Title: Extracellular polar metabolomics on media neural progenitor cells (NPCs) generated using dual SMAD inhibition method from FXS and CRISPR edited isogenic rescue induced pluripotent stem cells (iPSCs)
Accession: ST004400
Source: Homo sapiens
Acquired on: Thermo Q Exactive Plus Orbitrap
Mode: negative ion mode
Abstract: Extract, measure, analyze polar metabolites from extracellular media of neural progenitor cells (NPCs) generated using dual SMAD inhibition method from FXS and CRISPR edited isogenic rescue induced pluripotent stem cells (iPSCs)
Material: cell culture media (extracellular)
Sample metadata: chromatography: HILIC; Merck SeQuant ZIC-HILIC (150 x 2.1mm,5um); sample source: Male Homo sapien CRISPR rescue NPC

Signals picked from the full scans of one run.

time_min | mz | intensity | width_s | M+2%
5.16 | 78.958 | 8.5e4 | 10 | -
5.16 | 170.046 | 7.3e4 | 9 | -
5.16 | 226.084 | 6.6e4 | 11 | -
5.16 | 197.082 | 6.6e4 | 17 | -
5.16 | 271.975 | 6.1e4 | 10 | -
5.16 | 221.012 | 3.3e5 | 10 | -
5.18 | 194.939 | 2.1e5 | 20 | -
5.18 | 169.051 | 1.4e5 | 14 | -
5.18 | 146.045 | 9.6e4 | 6 | -
5.18 | 185.046 | 9.5e4 | 14 | -
5.18 | 134.972 | 9.5e4 | 24 | -
5.18 | 268.946 | 6.8e4 | 6 | -
5.21 | 120.065 | 4.5e5 | 9 | -
5.21 | 304.053 | 3.7e5 | 6 | -
5.21 | 74.992 | 1.1e5 | 11 | -
5.21 | 346.924 | 9.5e4 | 12 | -
5.21 | 143.070 | 7.5e4 | 11 | -
5.21 | 157.086 | 7.3e4 | 19 | -
5.21 | 245.104 | 6.4e4 | 4 | -
5.23 | 91.027 | 6.2e5 | 20 | -
5.23 | 283.164 | 1.6e5 | 7 | -
5.23 | 151.039 | 1.4e5 | 125 | -
5.23 | 89.036 | 1.3e5 | 9 | -
5.23 | 168.049 | 7.9e4 | 20 | -
5.23 | 181.071 | 7.5e4 | 10 | -
5.23 | 150.055 | 6.3e4 | 6 | -
5.25 | 80.964 | 7.6e5 | 21 | -
5.25 | 71.012 | 3.9e5 | 37 | -
5.25 | 135.066 | 1.8e5 | 11 | -
5.25 | 314.931 | 1.3e5 | 7 | -
5.25 | 150.041 | 1.3e5 | 120 | -
5.25 | 130.081 | 1.3e5 | 6 | -
5.25 | 151.061 | 1.2e5 | 9 | -
5.25 | 201.089 | 1.1e5 | 11 | -
5.25 | 162.030 | 1.0e5 | 9 | -
5.25 | 137.046 | 8.0e4 | 9 | -
5.25 | 136.039 | 7.9e4 | 14 | -
5.25 | 141.066 | 7.2e4 | 9 | -
5.25 | 100.003 | 6.7e4 | 9 | -
5.25 | 220.084 | 6.1e4 | 6 | -
5.28 | 313.931 | 8.0e5 | 9 | -
5.28 | 235.953 | 7.9e5 | 9 | -
5.28 | 134.035 | 6.8e5 | 23 | -
5.28 | 391.909 | 1.8e5 | 7 | 13
5.28 | 236.953 | 9.8e4 | 6 | -
5.28 | 182.046 | 9.7e4 | 10 | -
5.28 | 178.072 | 8.7e4 | 10 | -
5.28 | 212.057 | 8.2e4 | 9 | -
5.28 | 126.019 | 7.7e4 | 7 | -
5.28 | 154.050 | 7.4e4 | 31 | -
5.28 | 132.093 | 7.1e4 | 11 | -
5.28 | 390.168 | 6.9e4 | 6 | -
5.28 | 295.920 | 6.7e4 | 9 | -
5.28 | 155.045 | 6.1e4 | 10 | -
5.28 | 315.928 | 6.6e4 | 9 | -
5.30 | 322.069 | 4.9e5 | 10 | -
5.30 | 132.090 | 1.5e5 | 16 | -
5.30 | 185.111 | 1.2e5 | 106 | -
5.30 | 142.040 | 1.1e5 | 9 | -
5.30 | 158.035 | 9.6e4 | 9 | -
5.30 | 149.035 | 9.1e4 | 14 | -
5.30 | 172.070 | 8.2e4 | 6 | -
5.30 | 96.044 | 7.7e4 | 13 | -
5.30 | 122.071 | 7.2e4 | 13 | -
5.33 | 489.034 | 4.9e5 | 5 | 14
5.33 | 89.020 | 3.7e5 | 7 | -
5.33 | 103.039 | 2.6e5 | 41 | -
5.33 | 131.083 | 1.3e5 | 17 | -
5.33 | 567.012 | 9.8e4 | 4 | -
5.33 | 165.066 | 9.2e4 | 10 | -
5.33 | 158.071 | 8.1e4 | 6 | -
5.33 | 171.077 | 6.7e4 | 13 | -
5.33 | 152.034 | 6.2e4 | 9 | -
5.35 | 88.996 | 1.6e5 | 7 | -
5.35 | 89.032 | 1.6e5 | 10 | -
5.35 | 74.992 | 1.4e5 | 9 | -
5.35 | 338.043 | 1.1e5 | 7 | -
5.35 | 76.003 | 1.1e5 | 10 | -
5.35 | 154.086 | 7.3e4 | 7 | -
5.35 | 404.105 | 6.4e4 | 9 | -
5.35 | 419.043 | 9.5e4 | 6 | -
5.37 | 82.028 | 6.2e5 | 6 | -
5.37 | 123.901 | 5.9e5 | 6 | -
5.37 | 86.939 | 3.3e5 | 7 | -
5.37 | 115.075 | 2.4e5 | 133 | -
5.37 | 90.970 | 2.2e5 | 59 | -
5.37 | 114.935 | 2.0e5 | 11 | -
5.37 | 126.027 | 1.1e5 | 69 | -
5.37 | 244.897 | 1.1e5 | 5 | -
5.40 | 113.023 | 7.8e5 | 40 | -
5.40 | 110.043 | 1.2e5 | 10 | -
5.40 | 153.055 | 1.0e5 | 4 | -
5.40 | 491.132 | 6.0e4 | 4 | -
5.42 | 82.945 | 7.6e5 | 15 | -
5.42 | 91.021 | 2.6e5 | 133 | -
5.42 | 337.017 | 8.1e4 | 6 | -
5.42 | 143.070 | 7.4e4 | 10 | -
5.44 | 238.107 | 1.9e5 | 4 | -
5.44 | 293.049 | 1.2e5 | 6 | -
5.44 | 499.168 | 1.0e5 | 10 | -
5.45 | 449.183 | 9.5e4 | 7 | -
5.47 | 237.056 | 6.4e5 | 3 | -
5.47 | 579.208 | 1.6e5 | 8 | -
5.47 | 93.970 | 1.2e5 | 6 | -
5.47 | 513.147 | 6.7e5 | 7 | -
5.47 | 275.048 | 2.0e5 | 8 | -
5.49 | 136.050 | 7.4e5 | 4 | -
5.49 | 144.056 | 6.2e5 | 6 | -
5.49 | 198.078 | 6.0e5 | 6 | -
5.49 | 124.050 | 4.6e5 | 6 | -
5.49 | 172.062 | 4.5e5 | 4 | -
5.49 | 251.071 | 3.5e5 | 7 | -
5.49 | 185.082 | 2.8e5 | 6 | -
5.49 | 253.086 | 2.7e5 | 7 | -
5.49 | 277.071 | 2.6e5 | 9 | -
5.49 | 473.175 | 1.3e5 | 7 | -
5.52 | 237.121 | 8.2e5 | 6 | -
5.54 | 80.964 | 7.1e5 | 13 | -
5.54 | 96.976 | 7.1e5 | 18 | -
5.54 | 237.043 | 4.3e5 | 7 | -
5.56 | 299.092 | 3.5e5 | 13 | -
5.56 | 81.950 | 2.1e5 | 7 | -
5.56 | 499.168 | 2.1e5 | 6 | -
5.58 | 162.066 | 6.8e5 | 4 | -
5.58 | 479.182 | 2.6e5 | 11 | -
5.61 | 241.091 | 5.3e5 | 9 | -
5.61 | 136.005 | 3.5e5 | 15 | -
5.61 | 81.950 | 2.8e5 | 8 | -
5.63 | 93.970 | 5.9e5 | 14 | -
5.63 | 498.176 | 4.9e5 | 24 | -
5.63 | 118.798 | 2.9e5 | 14 | -
5.64 | 235.326 | 2.5e5 | 3 | -
5.65 | 448.180 | 5.2e5 | 26 | -
5.65 | 241.086 | 3.1e5 | 15 | -
5.68 | 951.390 | 7.4e5 | 11 | -
5.68 | 443.098 | 2.3e5 | 8 | -
5.70 | 129.031 | 5.3e5 | 24 | -
5.70 | 97.180 | 2.9e5 | 7 | -
5.72 | 186.078 | 7.1e5 | 6 | -
5.72 | 157.122 | 6.1e5 | 250 | -
5.72 | 136.050 | 4.4e5 | 10 | -
5.72 | 277.071 | 2.8e5 | 10 | -
5.73 | 237.139 | 3.6e5 | 4 | -
5.73 | 237.035 | 2.0e5 | 3 | -
5.75 | 83.024 | 8.0e5 | 6 | -
5.75 | 92.024 | 5.6e5 | 6 | -
5.75 | 124.050 | 3.7e5 | 6 | -
5.75 | 119.024 | 3.5e5 | 4 | -
5.75 | 144.065 | 1.6e5 | 6 | -
5.77 | 80.964 | 7.4e5 | 6 | -
5.77 | 82.945 | 5.9e5 | 8 | -
5.77 | 97.028 | 3.8e5 | 8 | -
5.77 | 115.075 | 3.3e5 | 103 | -
5.80 | 266.089 | 1.5e5 | 28 | -
5.82 | 516.223 | 3.6e5 | 11 | -
5.82 | 281.249 | 2.9e5 | 110 | -
5.82 | 150.038 | 1.8e5 | 11 | -
5.82 | 86.939 | 1.3e5 | 50 | -
5.82 | 248.079 | 1.2e5 | 7 | -
5.82 | 97.180 | 1.0e5 | 6 | -
5.84 | 82.028 | 4.2e5 | 14 | -
5.84 | 71.012 | 2.5e5 | 10 | -
5.84 | 108.019 | 1.4e5 | 7 | -
5.84 | 158.060 | 1.4e5 | 17 | -
5.87 | 90.008 | 7.7e5 | 6 | -
5.87 | 133.051 | 7.2e5 | 6 | -
5.87 | 80.964 | 7.2e5 | 23 | -
5.87 | 434.110 | 4.1e5 | 8 | -
5.87 | 108.977 | 3.1e5 | 7 | -
5.87 | 161.082 | 2.4e5 | 6 | -
5.87 | 212.094 | 1.9e5 | 6 | -
5.87 | 119.060 | 1.8e5 | 6 | -
5.87 | 185.082 | 1.7e5 | 6 | -
5.87 | 188.093 | 1.6e5 | 6 | -
5.87 | 147.030 | 1.3e5 | 7 | -
5.87 | 74.992 | 1.3e5 | 8 | -
5.87 | 132.038 | 1.1e5 | 6 | -
5.87 | 224.094 | 1.0e5 | 4 | -
5.87 | 154.086 | 1.0e5 | 19 | -
5.87 | 423.130 | 9.5e4 | 13 | -
5.87 | 222.078 | 9.2e4 | 7 | -
5.87 | 168.049 | 7.5e4 | 10 | -
5.89 | 115.002 | 5.5e5 | 26 | -
5.89 | 77.968 | 4.3e5 | 87 | -
5.89 | 579.208 | 3.7e5 | 18 | -
5.89 | 204.085 | 3.3e5 | 13 | -
5.89 | 275.047 | 1.1e5 | 20 | -
5.89 | 150.055 | 6.8e4 | 9 | -
5.89 | 131.044 | 6.4e4 | 7 | -
5.89 | 236.972 | 1.5e5 | 13 | -
5.89 | 436.106 | 7.2e4 | 6 | -
5.89 | 549.014 | 6.7e4 | 9 | -
5.91 | 74.006 | 5.8e5 | 13 | -
5.91 | 176.001 | 1.6e5 | 14 | -
5.91 | 499.168 | 1.5e5 | 23 | -
5.91 | 419.043 | 1.1e5 | 10 | -
5.91 | 170.081 | 7.9e4 | 9 | -
5.91 | 123.978 | 7.3e4 | 6 | -
5.91 | 100.984 | 6.3e4 | 6 | -
5.92 | 251.105 | 9.2e4 | 31 | -
5.92 | 515.143 | 6.4e4 | 16 | -
5.94 | 196.010 | 8.1e5 | 14 | -
5.94 | 94.972 | 1.9e5 | 4 | -
5.94 | 302.001 | 1.3e5 | 24 | -
5.94 | 139.039 | 1.2e5 | 63 | -
5.94 | 181.071 | 6.1e4 | 10 | -
5.94 | 514.149 | 8.7e4 | 18 | -
5.94 | 352.064 | 8.6e4 | 16 | -
5.96 | 146.045 | 4.2e5 | 16 | -
5.96 | 79.956 | 2.8e5 | 20 | -
5.96 | 198.006 | 9.3e4 | 10 | -
5.96 | 146.024 | 7.9e4 | 21 | -
5.96 | 152.034 | 6.5e4 | 10 | -
5.96 | 322.009 | 6.3e4 | 15 | -
5.96 | 315.069 | 1.4e5 | 16 | -
5.98 | 109.003 | 3.7e5 | 107 | -
5.98 | 369.976 | 2.4e5 | 10 | -
5.98 | 116.034 | 1.6e5 | 37 | -
6.01 | 133.051 | 6.8e5 | 11 | -
6.01 | 198.078 | 4.3e5 | 11 | -
6.01 | 144.056 | 4.0e5 | 19 | -
6.01 | 177.077 | 3.5e5 | 10 | -
6.01 | 146.071 | 3.3e5 | 50 | -
6.01 | 135.030 | 2.9e5 | 54 | -
6.01 | 133.040 | 2.6e5 | 11 | -
6.01 | 116.024 | 2.2e5 | 9 | -
6.01 | 185.082 | 2.2e5 | 10 | -
6.01 | 126.018 | 2.1e5 | 17 | -
6.01 | 93.044 | 1.7e5 | 13 | -
6.01 | 211.073 | 1.5e5 | 17 | -
6.01 | 191.057 | 1.4e5 | 20 | -
6.01 | 126.986 | 1.4e5 | 11 | -
6.01 | 169.051 | 1.3e5 | 13 | -
6.01 | 199.073 | 1.2e5 | 9 | -
6.01 | 142.040 | 1.2e5 | 9 | -
6.01 | 147.030 | 1.2e5 | 13 | -
6.01 | 204.088 | 1.1e5 | 10 | -
6.01 | 135.019 | 1.1e5 | 17 | -
6.01 | 141.066 | 1.0e5 | 30 | -
6.01 | 121.003 | 9.7e4 | 6 | -
6.01 | 185.046 | 9.6e4 | 6 | -
6.01 | 170.046 | 9.4e4 | 24 | -
6.01 | 187.072 | 9.4e4 | 16 | -
6.01 | 456.092 | 9.4e4 | 10 | -
6.01 | 504.189 | 9.3e4 | 41 | -
6.01 | 218.104 | 8.9e4 | 21 | -
6.01 | 181.050 | 8.2e4 | 10 | -
6.01 | 98.035 | 7.5e4 | 7 | -
6.01 | 149.054 | 7.0e4 | 6 | -
6.01 | 471.023 | 9.5e4 | 17 | 14
6.01 | 282.252 | 6.3e4 | 76 | -
6.03 | 137.035 | 4.8e5 | 21 | -
6.03 | 158.046 | 2.3e5 | 11 | -
6.03 | 144.029 | 2.0e5 | 20 | -
6.03 | 134.071 | 2.0e5 | 10 | -
6.03 | 94.003 | 1.8e5 | 9 | -
6.03 | 158.071 | 1.3e5 | 9 | -
6.03 | 158.035 | 1.2e5 | 10 | -
6.03 | 177.041 | 1.0e5 | 6 | -
6.03 | 149.035 | 9.9e4 | 14 | -
6.03 | 151.061 | 9.7e4 | 6 | -
6.03 | 182.046 | 9.4e4 | 21 | -
6.03 | 178.061 | 9.3e4 | 9 | -
6.03 | 190.061 | 9.0e4 | 7 | -
6.03 | 215.093 | 8.9e4 | 9 | -
6.03 | 162.030 | 8.4e4 | 6 | -
6.03 | 140.045 | 7.9e4 | 7 | -
6.03 | 213.077 | 7.6e4 | 14 | -
6.03 | 117.045 | 7.3e4 | 9 | -
6.03 | 197.082 | 7.0e4 | 10 | -
6.03 | 180.077 | 6.3e4 | 6 | -
6.03 | 144.019 | 6.2e4 | 7 | -
6.04 | 447.953 | 7.7e4 | 10 | -
6.06 | 176.082 | 1.1e5 | 16 | -
6.06 | 299.066 | 8.7e4 | 17 | -
6.06 | 162.893 | 7.2e4 | 20 | -
6.06 | 458.182 | 7.0e4 | 20 | -
6.06 | 178.072 | 6.7e4 | 9 | -
6.06 | 567.012 | 5.4e5 | 15 | 20
6.08 | 102.018 | 9.2e4 | 11 | -
6.08 | 149.993 | 6.7e4 | 16 | -
6.08 | 118.021 | 6.7e4 | 6 | -
6.08 | 150.055 | 6.5e4 | 10 | -
6.08 | 76.971 | 6.0e4 | 6 | -
6.08 | 644.989 | 7.8e4 | 14 | 34
6.10 | 212.075 | 1.4e5 | 101 | -
6.10 | 174.022 | 1.1e5 | 66 | -
6.10 | 167.034 | 7.7e4 | 7 | -
6.10 | 152.034 | 7.0e4 | 10 | -
6.10 | 242.078 | 7.0e4 | 13 | -
6.13 | 181.071 | 8.2e4 | 10 | -
6.15 | 106.980 | 7.5e5 | 19 | -
6.15 | 194.905 | 4.7e5 | 77 | -
6.15 | 110.975 | 2.1e5 | 80 | -
6.15 | 172.949 | 9.1e4 | 14 | -
6.15 | 143.070 | 8.8e4 | 49 | -
6.15 | 239.059 | 8.0e4 | 9 | -
6.15 | 171.077 | 7.9e4 | 27 | -
6.15 | 154.050 | 6.7e4 | 6 | -
6.17 | 133.051 | 6.9e5 | 7 | -
6.17 | 89.036 | 1.7e5 | 101 | -
6.17 | 481.161 | 1.2e5 | 14 | -
6.17 | 168.066 | 7.6e4 | 7 | -
6.17 | 201.089 | 6.4e4 | 6 | -
6.17 | 91.039 | 5.9e4 | 6 | -
6.18 | 549.000 | 7.0e4 | 20 | -
6.20 | 108.995 | 1.0e5 | 21 | -
6.20 | 134.959 | 9.1e4 | 21 | -
6.20 | 94.949 | 7.9e4 | 13 | -
6.20 | 168.049 | 7.4e4 | 13 | -
6.20 | 111.044 | 6.9e4 | 23 | -
6.20 | 117.054 | 6.8e4 | 13 | -
6.20 | 248.973 | 6.0e5 | 103 | -
6.20 | 237.101 | 3.9e5 | 3 | -
6.20 | 322.069 | 1.1e5 | 5 | -
6.20 | 237.055 | 1.1e5 | 4 | -
6.20 | 237.210 | 9.9e4 | 4 | -
6.22 | 133.050 | 5.7e5 | 4 | -
6.22 | 135.944 | 4.4e5 | 47 | -
6.22 | 223.024 | 2.0e5 | 13 | -
6.22 | 218.068 | 7.3e4 | 6 | -
6.22 | 164.034 | 6.0e4 | 10 | -
6.25 | 243.062 | 2.6e5 | 15 | -
6.25 | 148.990 | 1.1e5 | 40 | -
6.25 | 95.012 | 8.3e4 | 7 | -
6.27 | 74.992 | 2.0e5 | 27 | -
6.27 | 179.034 | 1.4e5 | 26 | -
6.27 | 194.012 | 1.0e5 | 14 | -
6.27 | 272.883 | 7.5e4 | 76 | -
6.27 | 241.072 | 6.2e4 | 69 | -
6.29 | 116.927 | 3.6e5 | 80 | -
6.29 | 194.939 | 2.5e5 | 37 | -
6.29 | 153.030 | 1.2e5 | 11 | -
6.29 | 215.067 | 1.1e5 | 17 | -
6.29 | 172.949 | 9.8e4 | 14 | -
6.29 | 217.108 | 6.8e4 | 10 | -
6.29 | 150.055 | 6.8e4 | 16 | -
6.29 | 239.070 | 6.3e4 | 20 | -
6.32 | 133.051 | 5.6e5 | 6 | -
6.32 | 98.035 | 9.1e4 | 9 | -
6.32 | 114.935 | 8.9e4 | 36 | -
6.32 | 134.972 | 8.7e4 | 34 | -
6.32 | 171.040 | 8.2e4 | 13 | -
6.32 | 203.013 | 6.1e4 | 7 | -
6.32 | 485.134 | 6.1e4 | 73 | -
6.34 | 123.044 | 1.7e5 | 108 | -
6.34 | 156.951 | 1.0e5 | 37 | -
6.34 | 134.017 | 7.5e4 | 19 | -
6.34 | 168.066 | 6.7e4 | 11 | -
6.37 | 116.065 | 1.4e5 | 11 | -
6.37 | 170.081 | 9.0e4 | 23 | -
6.37 | 94.003 | 8.6e4 | 9 | -
6.37 | 157.086 | 8.2e4 | 76 | -
6.37 | 215.056 | 7.8e4 | 37 | -
6.37 | 100.003 | 7.2e4 | 7 | -
6.37 | 134.041 | 7.0e4 | 6 | -
6.39 | 151.025 | 2.1e5 | 17 | -
6.39 | 123.978 | 1.0e5 | 26 | -
6.39 | 235.953 | 8.1e4 | 11 | -
6.39 | 137.071 | 7.1e4 | 11 | -
6.39 | 162.041 | 6.4e4 | 9 | -
6.41 | 116.066 | 2.0e5 | 13 | -
6.41 | 313.931 | 1.3e5 | 35 | -
6.41 | 193.090 | 9.2e4 | 20 | -
6.41 | 132.038 | 8.2e4 | 11 | -
6.41 | 340.203 | 7.2e4 | 76 | -
6.44 | 213.089 | 4.0e5 | 36 | -
6.44 | 79.956 | 2.3e5 | 11 | -
6.44 | 191.019 | 7.8e4 | 7 | -
6.44 | 194.012 | 7.8e4 | 6 | -
6.44 | 139.003 | 6.5e4 | 11 | -
6.46 | 339.200 | 2.6e5 | 81 | -
6.46 | 255.132 | 2.1e5 | 13 | -
6.46 | 117.068 | 1.4e5 | 14 | -
6.46 | 217.072 | 1.3e5 | 36 | -
6.46 | 162.030 | 1.2e5 | 29 | -
6.46 | 96.044 | 8.6e4 | 31 | -
6.46 | 95.060 | 8.0e4 | 20 | -
6.46 | 170.081 | 7.2e4 | 10 | -
6.46 | 195.051 | 6.1e4 | 6 | -
6.46 | 290.037 | 7.9e5 | 15 | -
6.48 | 105.045 | 7.8e5 | 56 | -
6.48 | 82.040 | 7.1e5 | 7 | -
6.48 | 186.078 | 7.1e5 | 47 | -
6.48 | 123.055 | 7.0e5 | 96 | -
6.48 | 311.169 | 6.5e5 | 77 | -
6.48 | 162.066 | 4.8e5 | 29 | -
6.48 | 173.082 | 3.7e5 | 21 | -
6.48 | 138.066 | 3.6e5 | 9 | -
6.48 | 96.055 | 2.4e5 | 19 | -
6.48 | 135.066 | 2.2e5 | 14 | -
6.48 | 97.039 | 2.0e5 | 20 | -
6.48 | 178.061 | 1.8e5 | 17 | -
6.48 | 162.077 | 1.8e5 | 36 | -
6.48 | 199.170 | 1.7e5 | 104 | -
6.48 | 211.073 | 1.6e5 | 27 | -
6.48 | 110.043 | 1.5e5 | 7 | -
6.48 | 137.046 | 1.3e5 | 6 | -
6.48 | 151.061 | 1.3e5 | 13 | -
6.48 | 108.032 | 1.2e5 | 13 | -
